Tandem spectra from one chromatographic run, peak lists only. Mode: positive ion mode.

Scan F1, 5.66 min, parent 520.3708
mz = 184.072 104.108 124.999 117.093 502.324 166.061 133.103 145.018 95.053 467.309 498.495 163.080 322.167 337.256
Rel. Int. = 100 75 47 33 28 22 16 15 14 14 14 13 13 13

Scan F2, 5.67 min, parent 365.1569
mz = 363.155 363.242 277.087 135.118 267.158 326.657 155.138 327.203 349.200 249.147 254.023 362.711 363.209 243.094
Rel. Int. = 100 93 87 77 77 77 73 67 67 63 63 63 57 53

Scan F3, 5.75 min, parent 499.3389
mz = 184.071 497.343 185.078 460.812 266.108 333.215 481.918 485.333 221.151 319.183 331.211 430.241 437.189 463.301
Rel. Int. = 100 74 47 36 33 33 33 33 31 31 31 31 31 31

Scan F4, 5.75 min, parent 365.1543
mz = 121.064 243.097 310.236 133.099 285.175 176.061 149.024 183.097 325.138 363.220
Rel. Int. = 100 74 56 51 49 46 44 44 40 37

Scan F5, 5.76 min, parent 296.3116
mz = 257.246 275.264 277.216 149.133 131.008 140.080 229.152 245.147 168.136 143.101 171.145 121.099 100.046 107.080
Rel. Int. = 100 42 37 26 22 21 21 21 20 19 19 18 17 17

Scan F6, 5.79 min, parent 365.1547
mz = 363.150 307.094 206.158 149.133 217.201 101.061 221.107 235.128 173.140 317.208 326.212 349.293 189.066 308.093
Rel. Int. = 100 77 53 47 47 45 45 45 43 43 43 43 40 40

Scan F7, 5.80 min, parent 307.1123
mz = 291.195 163.076 153.092 263.201 165.095 105.036 292.196 245.195 166.084 179.105 151.097 171.101 107.084 261.192
Rel. Int. = 100 80 35 31 26 25 17 16 15 15 13 12 12 11

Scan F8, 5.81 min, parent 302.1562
mz = 163.075 105.033 164.078 106.037 194.166 207.141 107.041 163.108 107.084 116.057 165.078 106.068 186.158
Rel. Int. = 100 33 17 4 4 3 3 3 3 3 3 3 3

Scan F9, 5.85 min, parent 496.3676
mz = 104.107 184.074 124.999 478.334 270.931 133.089 241.148 334.276 235.159 201.069 281.227 282.168 355.699 479.299
Rel. Int. = 100 84 49 41 23 21 21 21 20 19 19 19 19 19

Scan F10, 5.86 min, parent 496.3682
mz = 104.106 184.074 124.998 185.076 295.196 478.331 107.090 131.083 479.329 204.990 261.135 398.204 404.089 122.103
Rel. Int. = 100 73 30 26 22 20 19 19 19 17 17 17 17 16

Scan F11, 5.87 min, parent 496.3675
mz = 184.073 104.107 480.376 478.332 124.996 358.166 182.111 181.091 444.774 261.102 314.018 338.107 151.110 349.732
Rel. Int. = 100 61 49 46 45 38 36 35 35 34 34 34 32 31

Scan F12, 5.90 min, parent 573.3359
mz = 313.272 98.985 314.279 555.292 335.075 537.274 571.331 315.284 337.096 108.090 149.996 519.331 538.287 147.120
Rel. Int. = 100 33 29 26 23 20 16 14 12 11 11 11 11 10

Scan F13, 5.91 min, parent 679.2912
mz = 337.106 365.136 366.142 338.105 339.112 367.141 105.032 185.107 490.250 337.174 463.354 669.903 138.094 211.066
Rel. Int. = 100 66 20 17 14 7 6 6 6 5 5 5 5 5

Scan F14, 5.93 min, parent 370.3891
mz = 105.033 368.147 163.076 357.038 149.133 287.170 102.088 150.984 261.215 189.003 227.011 291.268 311.062 115.058
Rel. Int. = 100 77 53 41 33 30 29 29 29 27 27 27 27 26

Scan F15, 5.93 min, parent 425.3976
mz = 322.311 323.314 324.315 308.291 95.084 131.088 142.168 95.051 97.103 393.260 423.324 112.074 163.075 223.175
Rel. Int. = 100 27 5 3 3 3 3 2 2 2 2 2 2 2

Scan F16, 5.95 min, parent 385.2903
mz = 196.094 138.089 197.097 197.058 369.229 231.212 219.213 243.013 167.114 232.165 306.242 309.245 279.226
Rel. Int. = 100 39 13 10 10 8 8 8 8 8 8 8 7

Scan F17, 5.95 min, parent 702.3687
mz = 365.135 163.075 343.152 105.034 164.078 165.079 699.431 102.066 217.128 171.105 275.155 385.261 412.093 569.330
Rel. Int. = 100 66 37 29 14 13 12 8 7 6 6 6 6 6

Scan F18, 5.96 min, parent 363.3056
mz = 163.075 164.077 106.035 131.110 105.034 325.145 99.055 149.133 151.096 130.077 221.157 230.001 270.250 329.166
Rel. Int. = 100 67 51 26 25 16 15 13 13 12 12 12 12 12

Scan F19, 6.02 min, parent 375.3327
mz = 265.253 339.288 247.241 357.296 340.294 266.256 283.262 253.214 284.265 333.147 209.118 270.287 275.198 99.123
Rel. Int. = 100 52 30 23 21 20 11 11 11 11 10 9 9 9

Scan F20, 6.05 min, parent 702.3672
mz = 365.136 163.075 105.034 343.154 164.080 344.156 360.180
Rel. Int. = 100 42 18 18 5 4 4

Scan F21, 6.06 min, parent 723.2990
mz = 381.111 382.114 383.112 379.152 139.113 366.138 295.094 135.078 208.991 381.063 515.329 355.263 227.113 261.148
Rel. Int. = 100 30 14 14 5 4 4 3 3 3 3 3 3 3

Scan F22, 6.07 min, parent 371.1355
mz = 163.075 105.033 106.039 310.096 295.046 368.321 253.014 95.086 153.990 163.022 107.069 182.068 226.012 284.008
Rel. Int. = 100 92 15 13 11 10 9 9 9 9 8 8 8 8

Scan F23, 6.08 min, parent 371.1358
mz = 163.074 105.033 164.079 310.101 235.000 195.037 353.273 183.014 350.156 117.070 309.088 368.141 106.039 232.180
Rel. Int. = 100 81 15 14 12 11 10 10 9 9 9 9 9 9

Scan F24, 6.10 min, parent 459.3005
mz = 191.106 309.205 163.075 135.079 173.097 323.166 107.048 192.108 414.077 235.130 105.032 415.072 253.145 270.234
Rel. Int. = 100 23 20 20 13 12 11 10 8 7 7 6 5 5

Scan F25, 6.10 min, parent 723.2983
mz = 381.110 382.116 383.111 381.178 379.152 366.139 535.324 365.138 499.183 277.221 111.081 606.244 151.035 231.164
Rel. Int. = 100 27 15 4 4 4 3 3 3 3 3 3 3 3

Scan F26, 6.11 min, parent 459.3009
mz = 191.107 135.080 163.075 309.204 338.043 192.111 323.162 107.050 316.003 109.099 105.033 252.010 324.174 173.092
Rel. Int. = 100 43 26 23 22 22 20 13 11 11 10 9 9 9

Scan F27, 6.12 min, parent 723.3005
mz = 381.109 382.113 383.110 365.129 379.145 280.165 721.463 172.056 201.089 385.273 219.142 380.236 555.811 163.074
Rel. Int. = 100 30 14 6 4 3 3 3 3 3 3 3 3 3

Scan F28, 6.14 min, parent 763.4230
mz = 421.232 419.072 146.981 422.235 365.137 163.072 221.055 436.082 423.243 321.145 421.284 421.296 761.222 438.087
Rel. Int. = 100 18 18 14 13 12 11 11 11 10 10 10 9 8

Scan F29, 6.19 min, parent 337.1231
mz = 257.262 244.167 257.236 317.264 135.113 301.232 335.181 295.162 335.213
Rel. Int. = 100 96 96 96 91 87 87 83 74

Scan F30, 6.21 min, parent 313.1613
mz = 149.023 91.055 149.059 150.023 105.034 205.087 92.059 211.983 245.218 115.976 135.120 97.065 150.063 206.088
Rel. Int. = 100 47 33 19 16 12 9 8 7 7 7 7 7 7

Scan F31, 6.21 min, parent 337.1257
mz = 335.125 248.160 153.100 135.997 144.111 223.080 296.157 322.277 200.103 252.157 321.279 257.248 295.174 335.217
Rel. Int. = 100 6 5 5 5 5 5 5 5 4 4 4 4 4

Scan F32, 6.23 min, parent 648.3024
mz = 335.125 336.129 337.106 338.111 365.131
Rel. Int. = 100 24 19 4 3

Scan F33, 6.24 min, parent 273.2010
mz = 255.174 197.135 225.129 256.175 211.111 168.094 240.147 167.088 183.115 128.063 97.103 133.103 252.119 135.115
Rel. Int. = 100 86 61 45 39 25 25 23 23 19 16 16 16 16

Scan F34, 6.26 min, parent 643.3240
mz = 365.137 366.141 301.142 583.330 437.200 176.117 147.105 151.030 91.056 315.122 366.084 640.373 157.121 364.390
Rel. Int. = 100 35 18 17 12 11 10 10 10 9 9 9 9 9

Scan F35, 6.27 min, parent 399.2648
mz = 151.096 319.285 133.085 320.288 183.173 257.247 201.188 213.224 169.198 296.290 201.001 122.081 152.102 170.202
Rel. Int. = 100 92 31 25 21 15 11 10 10 7 7 6 6 6

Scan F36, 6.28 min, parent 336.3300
mz = 151.097 256.115 119.084 133.089 293.297 134.091 189.014 254.102 257.104 151.067 161.131 207.130 266.112 293.113
Rel. Int. = 100 39 35 32 32 31 31 31 29 28 28 28 28 28

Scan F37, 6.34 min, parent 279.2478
mz = 149.023 149.097 121.102 205.086 245.225 93.074 107.087 109.099 139.115 169.122 195.135 111.118 150.096 127.105
Rel. Int. = 100 18 16 16 14 11 11 10 9 9 9 9 9 9

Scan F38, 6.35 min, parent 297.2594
mz = 279.233 169.122 257.248 109.102 127.113 123.118 121.101 251.237 280.235 155.141 153.127 243.210 135.118 261.219
Rel. Int. = 100 71 33 22 20 20 20 19 18 16 16 15 14 14

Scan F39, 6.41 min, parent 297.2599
mz = 161.096 279.232 183.138 153.127 251.237 261.219 162.101 233.226 135.043 135.118 107.085 243.208 280.232 109.101
Rel. Int. = 100 62 55 39 34 20 19 18 16 16 14 14 13 12

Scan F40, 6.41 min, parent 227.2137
mz = 191.180 135.117 163.937 181.958 209.190 204.071 149.130 107.087 192.190 97.065 204.966 109.102 121.101 157.156
Rel. Int. = 100 91 70 65 62 59 56 52 44 41 41 36 35 35

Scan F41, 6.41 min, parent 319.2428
mz = 265.254 247.244 181.158 266.250 283.261 153.128 285.249 156.148 248.244 195.175 163.148 284.262 115.072 149.127
Rel. Int. = 100 84 51 48 46 38 37 36 36 35 33 28 24 23

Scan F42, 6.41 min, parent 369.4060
mz = 355.109 367.148 227.131 282.278 115.086 296.260 324.325 217.233 343.332 227.077 152.056 161.093 184.029 179.100
Rel. Int. = 100 57 51 51 49 38 34 30 30 29 28 27 27 25

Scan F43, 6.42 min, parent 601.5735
mz = 283.264 284.264 265.253 266.255 149.131 302.145 171.137 161.099 365.140 195.178 248.245 121.101 255.226 563.375
Rel. Int. = 100 25 25 18 11 10 10 8 8 7 7 6 6 6

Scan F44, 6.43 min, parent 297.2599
mz = 161.095 279.230 153.126 135.116 251.236 107.083 257.250 121.102 183.137 280.234 243.212 261.221 111.114 233.227
Rel. Int. = 100 65 64 44 36 29 27 26 23 22 21 21 21 20

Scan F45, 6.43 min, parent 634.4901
mz = 617.425 319.224 618.437 337.236 337.103 133.085 177.123 323.252 317.209 320.228 345.243 339.155 93.070 177.105
Rel. Int. = 100 73 34 33 31 29 21 20 13 13 13 12 12 11

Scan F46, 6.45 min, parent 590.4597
mz = 573.399 574.406 133.084 177.111 447.259 575.407 291.231 485.346 305.224 341.192 448.268 139.148 554.443 97.048
Rel. Int. = 100 35 29 24 22 22 17 17 16 16 15 13 13 12

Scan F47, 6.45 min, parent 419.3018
mz = 163.077 99.058 207.067 375.718 234.117 112.082 141.113 271.186 345.166 164.077 378.181 167.101 169.153 177.113
Rel. Int. = 100 36 36 36 33 30 30 30 30 29 29 28 28 28

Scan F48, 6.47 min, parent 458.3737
mz = 315.180 441.319 316.185 133.085 165.090 177.114 442.327 291.231 253.153 147.081 369.165 247.199 425.261 105.033
Rel. Int. = 100 58 22 20 19 19 18 15 7 7 7 6 6 6

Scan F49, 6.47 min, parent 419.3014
mz = 163.076 105.033 164.078 106.036 169.093 353.213 187.147 141.113 214.112 317.232 149.026 267.138 153.102 417.206
Rel. Int. = 100 60 56 39 25 25 23 22 22 22 22 21 20 20

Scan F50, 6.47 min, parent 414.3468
mz = 271.154 397.294 272.159 165.090 227.130 163.072 121.064 209.119 127.152 317.162 412.343 193.081 273.164 361.232
Rel. Int. = 100 21 16 14 9 8 7 6 6 5 5 5 5 5

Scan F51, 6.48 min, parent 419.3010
mz = 163.075 105.033 164.078 144.076 177.113 398.243 171.111 173.116 195.084 122.103 161.055 370.162 141.115 190.897
Rel. Int. = 100 29 15 11 11 11 11 11 11 10 10 10 10 10

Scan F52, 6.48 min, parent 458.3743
mz = 315.181 441.321 316.184 209.117 133.084 442.327 291.230 272.156 247.206 279.230 335.250 146.104 221.139 297.188
Rel. Int. = 100 62 30 19 16 16 10 9 9 8 7 6 6 6

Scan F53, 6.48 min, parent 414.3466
mz = 271.154 397.294 272.155 398.294 165.091 105.032 121.066 183.105 209.117 210.124 133.085 159.068 273.163 334.076
Rel. Int. = 100 24 16 10 9 8 7 6 6 5 5 5 5 5

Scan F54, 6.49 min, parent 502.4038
mz = 407.337 485.348 424.362 359.208 239.146 425.369 486.352 408.345 209.117 257.246 395.147 177.115 291.230 121.099
Rel. Int. = 100 46 30 26 12 12 11 10 10 6 6 6 5 5

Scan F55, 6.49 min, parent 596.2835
mz = 163.075 149.060 341.102 193.085 105.034 221.117 342.109 164.077 106.036 150.064 194.087 222.118 399.142 320.225
Rel. Int. = 100 79 45 45 43 31 24 15 15 13 13 10 9 9

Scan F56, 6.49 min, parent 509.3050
mz = 429.318 430.324 507.329 431.328 424.360 408.352 199.121 266.174 406.250 91.050 142.059 175.131 208.886 340.214
Rel. Int. = 100 27 24 8 5 5 4 4 4 4 4 4 4 4

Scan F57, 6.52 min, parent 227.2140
mz = 191.179 135.117 209.190 121.102 149.133 210.191 139.111 125.094 107.085 95.086 153.125 97.100 93.070 109.099
Rel. Int. = 100 64 57 50 36 29 26 26 24 23 23 21 20 18

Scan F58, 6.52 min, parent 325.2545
mz = 285.277 217.039 151.111 265.253 303.292 185.101 323.252 149.134 154.125 213.049 160.118 161.106 274.105 289.151
Rel. Int. = 100 49 48 45 42 40 40 38 38 38 37 37 37 37

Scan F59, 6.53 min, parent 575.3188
mz = 142.937 149.059 163.076 319.221 239.085 151.033 455.336 271.167 243.120 325.235 193.086 309.131 265.158 283.107
Rel. Int. = 100 93 76 69 57 56 51 44 43 43 38 36 33 30

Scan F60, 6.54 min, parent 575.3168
mz = 471.330 239.085 142.937 455.334 163.075 195.061 149.061 221.077 151.037 221.114 265.142 573.391 275.200 309.129
Rel. Int. = 100 90 88 88 85 75 71 67 59 58 58 49 47 45

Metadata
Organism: Homo sapiens
Acquired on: maXis
Study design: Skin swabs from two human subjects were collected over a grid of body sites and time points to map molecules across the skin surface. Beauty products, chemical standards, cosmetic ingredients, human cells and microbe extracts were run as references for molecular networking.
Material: skin swab
Title: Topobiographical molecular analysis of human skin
